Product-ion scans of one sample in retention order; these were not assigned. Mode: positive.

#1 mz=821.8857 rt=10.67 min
strong (>30%): 821.890
medium (5-30%): 87.043 475.281 687.615 706.493 802.872 803.212 803.554 803.689 803.886 806.557 818.578 818.913 819.250 819.561 819.605 819.919 820.231

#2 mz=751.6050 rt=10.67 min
strong (>30%): 748.494 751.595
medium (5-30%): 87.042 132.985 165.099 269.252 299.730 365.129 474.837 581.310 677.441 748.173 749.020 749.395 749.513 749.585 749.847 750.021

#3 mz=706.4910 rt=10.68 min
strong (>30%): 706.485
medium (5-30%): 365.136 704.495 704.835
weak (<5%): 81.030 99.079 117.091 186.123 233.175 267.174 273.185 305.872 306.209 325.217 366.139 438.291 447.295 621.421

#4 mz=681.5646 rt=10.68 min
strong (>30%): 337.104 365.134 681.568
medium (5-30%): 338.106 366.135 367.140 551.324 607.399 663.445 678.408 679.463
weak (<5%): 81.029 87.043 255.156 339.110 495.262 583.900 679.369

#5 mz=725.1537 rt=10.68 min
strong (>30%): 685.436 686.436 725.146
medium (5-30%): 87.041 229.146 313.195 687.444 688.443 705.809 706.144 706.486 706.844 707.161 722.531 723.153 723.498 723.607
weak (<5%): 233.173

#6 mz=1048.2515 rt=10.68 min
strong (>30%): 679.457 1045.257 1045.753 1046.269 1046.714
medium (5-30%): 87.042 563.380 621.408 737.509 795.550 893.623 911.626 918.028 969.663 1017.723 1044.223 1044.732 1046.590

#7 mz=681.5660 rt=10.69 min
strong (>30%): 337.103 365.136 681.564
medium (5-30%): 338.107 366.137 663.456 678.415 679.468
weak (<5%): 339.103 351.220 367.143 438.794 439.202 551.323 552.334 583.904 664.455 679.437

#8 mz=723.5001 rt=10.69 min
strong (>30%): 283.263 685.440 723.500
medium (5-30%): 87.043 215.146 284.271 411.291 635.924 685.382 686.436 706.151 719.519 719.598 719.986 720.624 721.504 721.607 721.851

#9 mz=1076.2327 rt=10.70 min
strong (>30%): 1076.232
medium (5-30%): 1048.228 1052.734 1073.256 1073.742 1074.255
weak (<5%): 87.043 261.184 273.187 849.477 862.768 938.017 1005.987 1048.722 1053.236 1053.731 1054.386 1074.184

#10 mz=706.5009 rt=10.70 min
strong (>30%): 365.136 704.500
medium (5-30%): 99.078 101.096 117.088 175.133 247.831 325.218 364.244 366.140 389.256 409.264 438.281 467.306 496.327 621.425 679.464 704.821

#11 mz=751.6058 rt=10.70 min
strong (>30%): 751.607
medium (5-30%): 87.042 337.106 337.224 365.132 438.798 440.963 706.155 706.492 725.478 747.508 748.519 748.842 749.429 749.490 749.552 749.845
weak (<5%): 189.082

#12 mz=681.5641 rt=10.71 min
strong (>30%): 337.105 365.137 681.565
medium (5-30%): 338.110 366.139 663.445 664.458 678.412 679.461
weak (<5%): 339.111 551.327 607.396 679.620

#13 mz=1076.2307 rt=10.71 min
strong (>30%): 1076.231
medium (5-30%): 87.042 203.125 649.406 1047.729 1048.169 1048.234 1048.728 1053.209 1054.232 1073.258 1073.752 1074.248
weak (<5%): 243.104 1006.885 1051.073 1071.791 1072.041

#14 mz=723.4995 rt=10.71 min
strong (>30%): 685.435
medium (5-30%): 81.030 87.040 101.069 283.267 409.769 496.269 525.353 663.448 677.446 686.448 687.441 719.987 720.637 720.814 721.491 721.626 721.857

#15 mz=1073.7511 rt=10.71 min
strong (>30%): 1073.749
medium (5-30%): 87.042 203.124 230.143 337.115 457.258 533.333 730.434 939.652 993.779 1032.202 1052.760 1053.219 1053.703 1054.238 1069.183 1070.685 1071.292

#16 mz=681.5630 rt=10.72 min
strong (>30%): 337.103 365.134 681.564
medium (5-30%): 338.108 366.137 663.452 678.415 679.438
weak (<5%): 339.111 495.263 551.336 607.389 664.447

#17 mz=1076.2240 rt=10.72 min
strong (>30%): 1076.229
medium (5-30%): 87.041 417.239 1047.711 1048.249 1052.727 1073.246 1073.746 1074.255
weak (<5%): 81.028 162.020 803.229 861.261 1047.764 1048.731 1053.222 1054.251 1074.188

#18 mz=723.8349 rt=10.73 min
strong (>30%): 87.042 685.434 686.439 723.834
medium (5-30%): 88.047 117.090 175.133 200.123 206.140 283.263 337.101 687.447 706.156 719.993 720.477 720.639 721.501 721.646

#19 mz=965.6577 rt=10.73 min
strong (>30%): 961.167 963.174 965.655
medium (5-30%): 380.772 666.991 706.721 830.888 913.971 921.624 922.620 932.656 938.126 942.635 943.131 943.175 961.678 961.785 963.667

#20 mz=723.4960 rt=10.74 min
strong (>30%): 87.042 283.261 685.432 686.445 721.504 723.499
medium (5-30%): 81.029 175.134 200.122 229.143 258.161 365.138 720.494 720.541 720.631 721.593 721.640 721.841

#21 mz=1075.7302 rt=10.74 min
strong (>30%): 1073.747 1075.725
medium (5-30%): 87.042 117.089 200.128 881.605 1052.737 1053.212 1053.714 1073.244
weak (<5%): 81.035 88.048 313.176 417.239 1047.733 1072.253 1074.023 1074.156

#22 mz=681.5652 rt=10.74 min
strong (>30%): 337.101 365.136 681.564
medium (5-30%): 338.106 366.138 439.202 551.333 663.450 666.631 678.410 679.399 679.462
weak (<5%): 365.085 367.145 383.144 496.268 607.387 679.984

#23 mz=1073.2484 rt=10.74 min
strong (>30%): 87.043 203.128 989.156 1052.720 1070.751 1071.280 1073.234
medium (5-30%): 261.167 441.306 594.402 765.515 821.539 822.579 967.573 1024.700 1053.231 1069.019 1069.732

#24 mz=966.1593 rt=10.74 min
strong (>30%): 966.156
medium (5-30%): 99.080 247.205 337.108 429.297 528.954 627.376 704.517 744.845 801.039 943.645 944.692 961.570 961.665 962.676 963.167 963.670 964.203

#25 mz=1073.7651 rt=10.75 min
strong (>30%): 87.041 475.290 1053.222
medium (5-30%): 203.125 242.280 417.249 707.474 749.567 982.570 1001.692 1052.719 1053.684 1053.745 1057.949 1064.304 1069.216 1071.262 1071.761

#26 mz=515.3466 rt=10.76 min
strong (>30%): 515.353
medium (5-30%): 239.105 256.257 267.154 273.044 377.001 453.445 471.161 474.269 512.455 512.832 513.308 513.384
weak (<5%): 213.109 216.918 365.132 369.236 393.167

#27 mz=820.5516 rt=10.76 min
strong (>30%): 87.044 117.088 200.122 247.833 337.119 431.803 461.666 481.304 791.553 802.876 803.217 803.577 816.555 817.085 817.574 817.612 818.245 818.573

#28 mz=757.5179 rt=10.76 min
strong (>30%): 101.071 755.043 757.509
medium (5-30%): 365.135 410.278 445.240 705.959 706.467 723.285 734.005 753.627 754.028 754.529 754.619 755.127 755.544 755.601 755.734

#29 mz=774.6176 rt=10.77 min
strong (>30%): 706.636 707.631 770.617 771.632
medium (5-30%): 81.030 135.107 184.863 226.953 355.101 365.083 708.642 771.016 771.504 771.873 772.011 772.647 773.036 774.625

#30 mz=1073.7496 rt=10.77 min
strong (>30%): 87.043 359.206 1073.760
medium (5-30%): 215.164 253.149 371.240 559.890 573.311 654.403 747.457 824.484 879.584 982.869 984.228 1029.026 1052.715 1071.777 1072.175

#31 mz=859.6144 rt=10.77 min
strong (>30%): 438.293 496.323 525.356 803.899 857.688 859.613
medium (5-30%): 99.081 117.091 175.131 186.127 389.254 554.371 583.392 612.413 679.458 802.887 854.271 855.560

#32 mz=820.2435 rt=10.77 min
strong (>30%): 203.128 802.905 803.233 816.050 816.570 818.258 818.600
medium (5-30%): 99.079 117.091 341.199 371.237 417.262 610.172 786.531 817.054 817.561 817.643 818.642

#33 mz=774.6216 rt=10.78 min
strong (>30%): 706.633 707.642 770.624
medium (5-30%): 111.083 158.966 242.288 363.997 418.271 706.151 708.642 725.811 728.617 771.529 771.620 772.528 773.044
weak (<5%): 672.507 679.414

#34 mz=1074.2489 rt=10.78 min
strong (>30%): 87.041 1070.785 1074.254
medium (5-30%): 81.029 115.076 117.087 133.089 203.126 229.145 371.242 447.303 621.952 998.667 1026.677 1052.716 1053.736 1071.269 1071.766

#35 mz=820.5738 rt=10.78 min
strong (>30%): 87.042 175.132 735.499 786.534 802.900 803.225 816.585 817.057 817.584 818.074 818.580
medium (5-30%): 158.967 233.175 243.164 423.767 505.327 705.872 803.555

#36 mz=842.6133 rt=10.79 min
strong (>30%): 117.091 706.636 707.631 707.652 821.880 839.607 839.659 840.612 840.675 840.903 841.071
medium (5-30%): 283.280 505.519 654.162 690.453 802.888 822.239 838.596

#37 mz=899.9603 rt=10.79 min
strong (>30%): 899.965
medium (5-30%): 117.094 157.119 389.248 438.292 467.327 554.873 560.526 583.900 613.393 641.946 671.467 880.603 896.344 896.659 897.641 897.961 898.311

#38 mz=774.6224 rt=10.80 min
strong (>30%): 706.633 707.635
medium (5-30%): 706.570 708.638 770.628 771.631 772.631
weak (<5%): 725.835 761.727 774.631

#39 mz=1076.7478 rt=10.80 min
strong (>30%): 1076.738
medium (5-30%): 87.042 203.130 911.610 1052.727 1053.231 1053.729 1073.252 1073.759 1074.262 1074.765
weak (<5%): 329.197 343.204 371.230 538.347 680.451 919.333 1073.327

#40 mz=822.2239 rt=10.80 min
strong (>30%): 822.226
medium (5-30%): 81.031 229.144 233.177 258.173 394.213 505.339 741.488 803.238 803.567 803.884 818.575 819.553 819.604 819.909 819.990 820.238 820.560

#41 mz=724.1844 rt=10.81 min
strong (>30%): 87.043 685.435 686.439 724.174
medium (5-30%): 99.079 117.088 175.136 283.261 286.856 287.688 305.871 325.227 389.247 720.481 720.627 721.463 721.514 722.500

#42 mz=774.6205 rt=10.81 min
strong (>30%): 706.633 707.634 770.619
medium (5-30%): 153.938 421.233 706.540 708.633 725.152 725.482 728.620 771.489 771.636 772.513
weak (<5%): 166.125 199.066 389.266 470.962 704.521

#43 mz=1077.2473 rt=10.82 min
strong (>30%): 1075.729 1077.246
medium (5-30%): 87.042 175.133 1073.248 1073.755 1074.251 1074.756 1075.281
weak (<5%): 200.120 203.125 851.735 946.603 1024.190 1052.727 1053.214 1054.714 1074.957

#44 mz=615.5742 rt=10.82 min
strong (>30%): 615.579
medium (5-30%): 611.906 612.920
weak (<5%): 87.042 158.965 177.107 197.112 203.119 256.961 299.233 359.049 559.530 573.365 595.288 612.370 613.337 613.397 613.495

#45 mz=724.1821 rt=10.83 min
strong (>30%): 87.042 685.432 686.434 724.174
medium (5-30%): 81.031 117.089 186.122 215.154 273.180 283.262 316.202 409.773 438.287 505.333 721.494 721.566 721.837 722.506

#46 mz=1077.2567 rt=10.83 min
strong (>30%): 1075.727 1077.251
medium (5-30%): 87.046 117.089 175.129 226.948 621.420 1052.711 1053.237 1073.247 1073.750 1074.252 1074.775 1075.254
weak (<5%): 348.065 1012.107 1053.709 1054.208

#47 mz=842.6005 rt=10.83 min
strong (>30%): 706.645 707.640
medium (5-30%): 87.043 179.160 599.392 708.642 820.554 821.874 822.239 822.695 838.594 839.562 839.643 839.722 839.901 840.576 840.669 840.899

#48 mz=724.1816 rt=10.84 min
strong (>30%): 117.090 283.263 685.432
medium (5-30%): 87.042 186.122 229.143 247.830 286.860 331.212 389.251 447.313 582.254 679.460 686.442 718.167 721.455 721.526 724.172

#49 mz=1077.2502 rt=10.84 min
strong (>30%): 1075.727 1077.252
medium (5-30%): 1073.254 1073.744 1074.262 1074.774 1075.289 1075.603
weak (<5%): 87.042 100.083 679.424 737.507 802.879 939.618 1030.190 1031.231 1053.222 1074.348

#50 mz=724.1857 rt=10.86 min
strong (>30%): 117.092 685.436 686.436 724.182
medium (5-30%): 87.041 233.170 244.167 283.264 302.206 305.869 313.202 325.219 524.340 621.419 720.488 721.487 721.608 722.503

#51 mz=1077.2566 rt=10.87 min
strong (>30%): 1077.254
medium (5-30%): 1052.716 1073.748 1074.268 1074.771 1075.275 1075.728
weak (<5%): 320.251 341.188 853.602 990.214 1053.226 1054.276 1073.037 1073.230 1073.449 1073.694 1074.838

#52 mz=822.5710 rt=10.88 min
strong (>30%): 820.579 822.572
medium (5-30%): 87.041 117.096 157.120 313.204 612.916 795.536 802.888 803.223 803.565 818.583 819.589 819.914 820.228 820.532 820.725 820.894

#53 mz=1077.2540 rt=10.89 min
strong (>30%): 1075.725 1077.255
medium (5-30%): 1073.768 1074.266 1074.774 1075.312
weak (<5%): 88.047 99.080 175.133 719.114 737.514 738.501 855.620 911.620 912.651 1048.246 1073.269 1075.251

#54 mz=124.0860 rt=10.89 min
strong (>30%): 124.085
medium (5-30%): 123.092 123.965
weak (<5%): 123.062 124.036 124.056

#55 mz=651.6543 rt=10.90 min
strong (>30%): 337.106
medium (5-30%): 338.109 648.445 648.770 649.429
weak (<5%): 648.107 649.124 649.537

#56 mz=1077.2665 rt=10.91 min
strong (>30%): 1077.257
medium (5-30%): 1074.262 1074.794 1075.274 1075.727
weak (<5%): 81.031 87.040 97.066 394.883 447.292 505.316 621.421 737.511 795.549 1027.713 1073.246 1073.746 1075.655

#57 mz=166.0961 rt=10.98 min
strong (>30%): 124.084 166.096
medium (5-30%): 148.085
weak (<5%): 107.061 124.053 125.081

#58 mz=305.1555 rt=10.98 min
strong (>30%): 305.157
weak (<5%): 91.052 92.056 184.892 218.963 227.176 238.827 246.106 303.271

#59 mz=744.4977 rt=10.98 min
strong (>30%): 744.496
medium (5-30%): 81.031 87.041 117.091 157.120 200.122 725.493 725.801 725.841 726.170 726.491 729.168 737.487 741.499 742.519 742.848
weak (<5%): 255.158 319.217

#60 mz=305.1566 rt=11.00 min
strong (>30%): 305.158
medium (5-30%): 91.052 106.922 188.898 212.237 303.110 303.145
weak (<5%): 92.060 162.127 168.949 185.114 232.232 238.945 241.783 302.297 302.834 303.041

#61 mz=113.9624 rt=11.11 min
strong (>30%): 90.946 113.962
medium (5-30%): 100.943 108.958
weak (<5%): 99.006 101.011

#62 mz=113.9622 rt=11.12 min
strong (>30%): 90.946 113.962
medium (5-30%): 100.942 108.956
weak (<5%): 89.951 91.945

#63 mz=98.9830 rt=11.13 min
strong (>30%): 98.983
medium (5-30%): 87.003 96.008 97.008
weak (<5%): 80.970 89.998 90.945

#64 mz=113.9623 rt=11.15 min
strong (>30%): 90.946 113.962
medium (5-30%): 100.942 108.957
weak (<5%): 99.004

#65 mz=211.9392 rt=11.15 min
strong (>30%): 149.059 211.939
medium (5-30%): 84.959 105.032 125.989 143.998 147.034 162.006 169.914 170.908 179.007 180.909 183.162 188.923 190.917 193.927 195.928 197.011

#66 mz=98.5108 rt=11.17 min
strong (>30%): 87.003 96.008
medium (5-30%): 77.997 80.974 85.996 88.002 90.947 95.010 97.007
weak (<5%): 95.985

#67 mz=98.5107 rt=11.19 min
strong (>30%): 87.003 96.009
medium (5-30%): 86.007 97.007
weak (<5%): 74.949 77.995 88.004 88.953 92.947 95.001

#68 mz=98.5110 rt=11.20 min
strong (>30%): 87.003 96.009
medium (5-30%): 77.996 97.008
weak (<5%): 80.971 86.960 88.955 93.006 95.010 95.987 96.988

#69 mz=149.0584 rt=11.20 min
strong (>30%): 105.033 149.057
medium (5-30%): 140.950 144.983
weak (<5%): 75.060 77.036 84.939 93.001 106.037 107.037 130.006 144.959

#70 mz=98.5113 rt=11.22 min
strong (>30%): 87.004 96.008
medium (5-30%): 77.997 80.971 90.945 97.008
weak (<5%): 74.935 88.004

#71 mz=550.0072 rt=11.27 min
strong (>30%): 526.993 527.492
medium (5-30%): 115.959 133.948 133.967 185.950 229.918 248.106 339.940 429.944 472.565 498.736 525.984 527.451 527.993 528.494 536.992 537.997

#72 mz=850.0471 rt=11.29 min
strong (>30%): 808.004 850.042
medium (5-30%): 319.931 353.667 388.981 543.949 583.963 608.955 630.578 672.629 675.985 728.569 780.580 784.098 794.591 807.928 809.012 847.138

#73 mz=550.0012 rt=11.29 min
strong (>30%): 115.959 133.968 526.993
medium (5-30%): 92.944 202.966 229.920 247.934 299.935 321.919 420.803 429.278 470.994 494.416 504.174 527.496 527.999 528.505 538.490

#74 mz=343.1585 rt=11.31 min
strong (>30%): 163.075
medium (5-30%): 105.033 164.076
weak (<5%): 278.917 299.872 318.902

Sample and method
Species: Homo sapiens
MS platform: maXis
Study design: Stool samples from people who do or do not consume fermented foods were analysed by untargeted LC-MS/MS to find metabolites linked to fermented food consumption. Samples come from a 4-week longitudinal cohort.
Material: feces
Title: Danone fermentation study
